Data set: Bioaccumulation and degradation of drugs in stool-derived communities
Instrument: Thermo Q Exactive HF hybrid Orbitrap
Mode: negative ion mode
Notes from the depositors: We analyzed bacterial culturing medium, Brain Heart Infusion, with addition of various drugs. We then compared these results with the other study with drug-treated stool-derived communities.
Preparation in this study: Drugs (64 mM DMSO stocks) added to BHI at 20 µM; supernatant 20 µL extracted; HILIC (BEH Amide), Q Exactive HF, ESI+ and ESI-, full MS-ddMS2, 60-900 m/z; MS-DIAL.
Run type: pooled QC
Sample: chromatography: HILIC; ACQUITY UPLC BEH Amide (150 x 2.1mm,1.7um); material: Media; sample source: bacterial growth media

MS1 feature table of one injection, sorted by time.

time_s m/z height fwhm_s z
25 225.113 2.3e5 2 -
25 313.130 2.2e5 2 -
25 327.181 2.1e5 3 -
25 433.208 2.1e5 2 -
25 387.203 2.1e5 3 -
25 461.240 2.1e5 2 -
25 323.014 2.0e5 6 -
25 435.224 2.0e5 2 -
25 417.213 1.9e5 3 -
25 211.097 1.9e5 2 -
25 287.032 1.9e5 5 -
25 357.192 1.9e5 3 -
25 327.145 1.7e5 2 -
25 417.177 1.7e5 3 -
25 283.021 1.7e5 5 -
25 341.197 1.7e5 2 -
25 371.171 1.6e5 3 -
25 399.239 1.6e5 1 -
25 308.999 1.6e5 3 -
25 205.009 1.5e5 7 -
25 321.018 1.5e5 5 -
25 445.245 1.4e5 2 -
25 347.034 1.3e5 3 -
25 385.187 1.3e5 3 -
25 359.135 1.2e5 4 -
25 199.097 1.1e6 3 -
25 204.066 1.1e6 2 -
25 215.092 1.0e6 2 -
25 172.040 9.2e5 2 -
25 257.103 8.7e5 2 -
25 243.124 8.1e5 2 -
25 423.091 7.7e5 2 -
25 257.139 6.6e5 2 -
25 317.124 6.6e5 2 -
25 99.044 6.2e5 2 -
25 271.192 6.0e5 2 -
25 285.207 5.6e5 2 -
25 227.092 5.5e5 2 -
25 227.129 5.5e5 2 -
25 271.119 5.3e5 2 -
25 171.102 5.3e5 2 -
25 241.010 5.1e5 4 -
25 361.151 5.1e5 2 -
25 299.187 5.1e5 2 -
25 241.108 4.9e5 2 -
25 155.071 4.8e5 2 -
25 367.232 4.6e5 2 -
25 315.145 4.4e5 2 -
25 135.044 4.2e5 1 -
25 109.029 4.1e5 3 -
25 172.080 4.0e5 1 -
25 329.161 3.9e5 3 -
25 255.027 3.8e5 3 -
25 303.109 3.7e5 2 -
25 269.140 3.6e5 2 -
25 255.124 3.4e5 2 -
25 305.124 3.4e5 2 -
25 273.017 3.3e5 5 -
25 375.167 3.3e5 3 -
25 213.113 3.1e5 2 -
25 287.187 2.9e5 2 -
25 287.150 2.9e5 2 -
25 197.082 2.8e5 2 -
25 259.001 2.7e5 5 -
25 211.134 2.5e5 2 -
25 245.140 2.4e5 2 -
25 335.135 2.2e5 2 -
25 299.223 2.2e5 2 -
25 153.092 2.1e5 2 -
25 261.098 2.0e5 2 -
25 363.167 2.0e5 2 -
25 315.182 1.9e5 3 -
25 347.135 1.9e5 2 -
25 317.197 1.8e5 2 -
25 357.229 1.8e5 3 -
25 373.150 1.7e5 2 -
25 343.140 1.6e5 3 -
25 269.103 1.6e5 3 -
25 315.109 1.6e5 2 -
25 111.044 1.5e5 3 -
25 401.182 1.4e5 3 -
25 333.119 1.3e5 7 -
25 319.002 1.2e5 16 -
25 150.055 1.2e6 2 -
25 144.991 1.2e6 2 -
25 459.280 9.6e5 2 1
25 164.035 8.9e5 2 -
25 149.024 8.7e5 2 -
25 277.184 8.4e5 2 -
25 123.008 8.3e5 5 -
25 186.040 7.8e5 1 -
25 79.956 7.2e5 2 -
25 209.004 7.0e5 2 -
25 176.997 6.9e5 2 -
25 135.970 6.7e5 8 -
25 174.056 6.7e5 2 -
25 243.160 6.6e5 2 -
25 235.926 6.5e5 2 -
25 255.087 6.4e5 2 -
25 249.153 6.4e5 2 -
